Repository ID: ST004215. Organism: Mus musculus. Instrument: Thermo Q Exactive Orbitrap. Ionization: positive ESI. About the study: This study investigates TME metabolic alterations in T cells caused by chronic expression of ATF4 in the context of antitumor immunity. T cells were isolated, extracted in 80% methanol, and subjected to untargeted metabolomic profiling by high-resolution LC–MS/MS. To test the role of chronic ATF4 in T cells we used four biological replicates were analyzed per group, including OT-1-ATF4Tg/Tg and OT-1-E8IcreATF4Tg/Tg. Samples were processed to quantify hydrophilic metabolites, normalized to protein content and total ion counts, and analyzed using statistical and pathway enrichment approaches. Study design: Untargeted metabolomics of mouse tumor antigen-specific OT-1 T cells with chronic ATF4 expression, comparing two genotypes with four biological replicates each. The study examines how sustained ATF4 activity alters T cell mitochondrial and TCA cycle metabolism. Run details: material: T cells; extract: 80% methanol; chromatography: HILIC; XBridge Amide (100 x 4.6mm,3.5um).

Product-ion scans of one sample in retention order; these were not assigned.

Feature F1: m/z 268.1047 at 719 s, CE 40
strong (>30%): 104.9923
medium (5-30%): 62.9819

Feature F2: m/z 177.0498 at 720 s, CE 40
strong (>30%): 136.0060 135.0033 136.0623 177.0486 150.8660 59.0495 118.0657 63.9528 122.1150

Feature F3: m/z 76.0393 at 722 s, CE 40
strong (>30%): 58.0654 70.2804

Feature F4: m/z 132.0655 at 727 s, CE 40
strong (>30%): 86.0965
weak (<5%): 69.0700

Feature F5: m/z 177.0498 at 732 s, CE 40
strong (>30%): 136.0063 135.0024 118.0656 106.8551

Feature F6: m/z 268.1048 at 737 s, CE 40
strong (>30%): 104.9923
medium (5-30%): 62.9819

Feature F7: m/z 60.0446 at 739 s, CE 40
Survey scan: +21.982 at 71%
strong (>30%): 60.0447 56.4653

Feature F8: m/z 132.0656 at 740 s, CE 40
strong (>30%): 86.0964
weak (<5%): 69.0700

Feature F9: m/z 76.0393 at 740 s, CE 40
strong (>30%): 58.0653 69.1510 60.4690 51.3484

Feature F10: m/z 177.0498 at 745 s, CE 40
strong (>30%): 136.0060 136.0616 135.0031 136.0752 89.8993 77.9015

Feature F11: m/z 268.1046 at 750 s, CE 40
strong (>30%): 104.9923
medium (5-30%): 62.9819

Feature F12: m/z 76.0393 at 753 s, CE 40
strong (>30%): 58.0653 72.0695 53.6781

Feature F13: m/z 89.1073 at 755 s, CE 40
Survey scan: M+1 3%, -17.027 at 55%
strong (>30%): 72.0808

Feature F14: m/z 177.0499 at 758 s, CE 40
strong (>30%): 136.0616 160.8377 56.0712
medium (5-30%): 59.9375

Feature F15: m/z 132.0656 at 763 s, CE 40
strong (>30%): 86.0964
weak (<5%): 69.0699

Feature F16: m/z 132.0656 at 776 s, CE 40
strong (>30%): 86.0964
weak (<5%): 69.0700

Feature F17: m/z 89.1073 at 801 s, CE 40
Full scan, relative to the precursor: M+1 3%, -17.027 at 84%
strong (>30%): 72.0808

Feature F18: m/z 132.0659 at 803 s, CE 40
strong (>30%): 86.0964
medium (5-30%): 69.0700

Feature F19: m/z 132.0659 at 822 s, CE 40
strong (>30%): 86.0964
weak (<5%): 69.0699

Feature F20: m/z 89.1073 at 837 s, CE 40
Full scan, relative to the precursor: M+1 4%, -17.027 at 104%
strong (>30%): 72.0808

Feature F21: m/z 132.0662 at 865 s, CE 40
strong (>30%): 86.0965
weak (<5%): 69.0700

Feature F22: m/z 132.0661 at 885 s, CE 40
strong (>30%): 86.0964
weak (<5%): 69.0699

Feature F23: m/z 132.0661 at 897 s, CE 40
strong (>30%): 86.0964
weak (<5%): 69.0700

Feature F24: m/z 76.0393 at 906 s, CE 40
strong (>30%): 58.0654

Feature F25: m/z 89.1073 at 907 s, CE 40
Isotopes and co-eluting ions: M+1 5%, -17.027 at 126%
strong (>30%): 72.0808

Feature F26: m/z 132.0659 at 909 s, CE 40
strong (>30%): 86.0964
weak (<5%): 69.0699

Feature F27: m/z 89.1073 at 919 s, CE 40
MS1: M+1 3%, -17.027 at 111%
strong (>30%): 72.0808

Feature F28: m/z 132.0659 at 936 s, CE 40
strong (>30%): 86.0964
weak (<5%): 69.0700

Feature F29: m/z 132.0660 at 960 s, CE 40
strong (>30%): 86.0964
weak (<5%): 69.0700

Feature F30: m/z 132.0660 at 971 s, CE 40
strong (>30%): 86.0964
weak (<5%): 69.0700

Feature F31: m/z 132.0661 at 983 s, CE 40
strong (>30%): 86.0964
weak (<5%): 69.0701

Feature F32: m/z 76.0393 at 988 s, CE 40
strong (>30%): 58.0654
medium (5-30%): 76.0394

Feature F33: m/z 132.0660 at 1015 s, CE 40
strong (>30%): 86.0964
weak (<5%): 69.0700

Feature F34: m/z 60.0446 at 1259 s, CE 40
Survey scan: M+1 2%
strong (>30%): 51.2251 57.5961

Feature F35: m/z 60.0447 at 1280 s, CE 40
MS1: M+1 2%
strong (>30%): 58.5426

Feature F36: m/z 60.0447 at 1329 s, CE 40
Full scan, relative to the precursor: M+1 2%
strong (>30%): 57.0760

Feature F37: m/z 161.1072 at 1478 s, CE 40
strong (>30%): 144.0808
medium (5-30%): 161.1075 72.0807 88.0212 139.8715

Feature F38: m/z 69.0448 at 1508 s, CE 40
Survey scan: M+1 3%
strong (>30%): 69.0449

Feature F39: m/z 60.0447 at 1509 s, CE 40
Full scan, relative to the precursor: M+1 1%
strong (>30%): 60.0447
weak (<5%): 56.8558 57.1212 50.2609 54.9214

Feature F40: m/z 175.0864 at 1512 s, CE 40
strong (>30%): 165.0735 143.7371 102.1706 56.7810 83.5929 51.0247

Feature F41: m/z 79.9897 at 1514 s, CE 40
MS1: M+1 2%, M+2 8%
strong (>30%): 55.6387 64.1415

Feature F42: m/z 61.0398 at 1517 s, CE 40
strong (>30%): 51.3646 52.5857

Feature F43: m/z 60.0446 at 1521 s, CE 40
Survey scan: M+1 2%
strong (>30%): 60.0446
weak (<5%): 57.4319 54.5628 55.2545 51.5665 52.4472

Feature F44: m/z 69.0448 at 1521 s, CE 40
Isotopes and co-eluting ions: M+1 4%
strong (>30%): 69.0448

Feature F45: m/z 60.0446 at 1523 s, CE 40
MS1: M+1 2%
strong (>30%): 50.2009

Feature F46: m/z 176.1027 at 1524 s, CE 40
strong (>30%): 91.9224 164.1303 60.0061

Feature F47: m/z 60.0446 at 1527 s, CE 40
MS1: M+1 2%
strong (>30%): 56.9877

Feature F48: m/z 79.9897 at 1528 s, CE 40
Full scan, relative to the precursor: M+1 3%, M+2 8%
strong (>30%): 73.1119 77.5914 65.9754 57.4961 51.0437

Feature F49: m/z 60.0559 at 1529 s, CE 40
strong (>30%): 60.0558
medium (5-30%): 55.8978

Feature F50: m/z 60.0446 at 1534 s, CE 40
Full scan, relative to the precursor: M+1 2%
strong (>30%): 53.9858

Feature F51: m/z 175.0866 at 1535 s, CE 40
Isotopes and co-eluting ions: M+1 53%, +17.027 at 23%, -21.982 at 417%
strong (>30%): 60.0446 118.0861 136.0617 150.4204 114.5730 93.6444 89.8422 69.3812

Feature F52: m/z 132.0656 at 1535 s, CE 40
strong (>30%): 86.0964

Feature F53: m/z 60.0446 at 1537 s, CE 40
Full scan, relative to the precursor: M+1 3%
strong (>30%): 60.0447
weak (<5%): 50.9221 53.5737 52.6368

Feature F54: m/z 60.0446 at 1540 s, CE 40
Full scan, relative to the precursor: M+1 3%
strong (>30%): 51.9476

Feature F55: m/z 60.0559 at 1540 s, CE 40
strong (>30%): 60.0447 59.0607 60.0557
medium (5-30%): 60.0640 60.0811

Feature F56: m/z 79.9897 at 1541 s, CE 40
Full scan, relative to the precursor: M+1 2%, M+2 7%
strong (>30%): 76.4512 69.1251 60.9167 76.2285 65.8126 70.6234 63.5114 66.6513 53.1884 76.2435 62.3415 68.7337 51.8050 64.1954 55.1090 74.7480 56.3347 55.9756 67.0035 73.9148 77.0419 51.0436

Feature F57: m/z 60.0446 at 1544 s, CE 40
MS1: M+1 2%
strong (>30%): 56.0627 54.7190 54.1820

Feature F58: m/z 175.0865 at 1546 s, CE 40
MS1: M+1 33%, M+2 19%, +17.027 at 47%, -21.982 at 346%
strong (>30%): 118.0862
medium (5-30%): 168.9191 84.9666 78.0616

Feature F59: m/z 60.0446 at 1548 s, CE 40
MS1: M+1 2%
strong (>30%): 60.0447
weak (<5%): 55.4067 51.1349 53.9826

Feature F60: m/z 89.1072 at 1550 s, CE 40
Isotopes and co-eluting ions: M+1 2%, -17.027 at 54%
strong (>30%): 72.0808

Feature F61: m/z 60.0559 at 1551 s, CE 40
strong (>30%): 60.0446 59.0606 60.0558
medium (5-30%): 60.0640 60.0811

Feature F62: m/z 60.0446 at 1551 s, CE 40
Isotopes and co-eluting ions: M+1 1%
strong (>30%): 50.3285

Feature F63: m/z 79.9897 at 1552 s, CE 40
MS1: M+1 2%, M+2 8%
strong (>30%): 73.8682 73.4725 51.8068 65.9900

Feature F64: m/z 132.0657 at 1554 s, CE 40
strong (>30%): 86.0965
weak (<5%): 69.0700

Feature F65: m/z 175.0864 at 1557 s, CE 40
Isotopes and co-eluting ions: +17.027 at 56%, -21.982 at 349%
strong (>30%): 118.0863 105.0655 136.0618 56.0767
medium (5-30%): 77.0664

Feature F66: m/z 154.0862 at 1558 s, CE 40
strong (>30%): 70.0651 136.0764 95.0603 154.0864 91.9225 112.0867 145.9323 113.1067
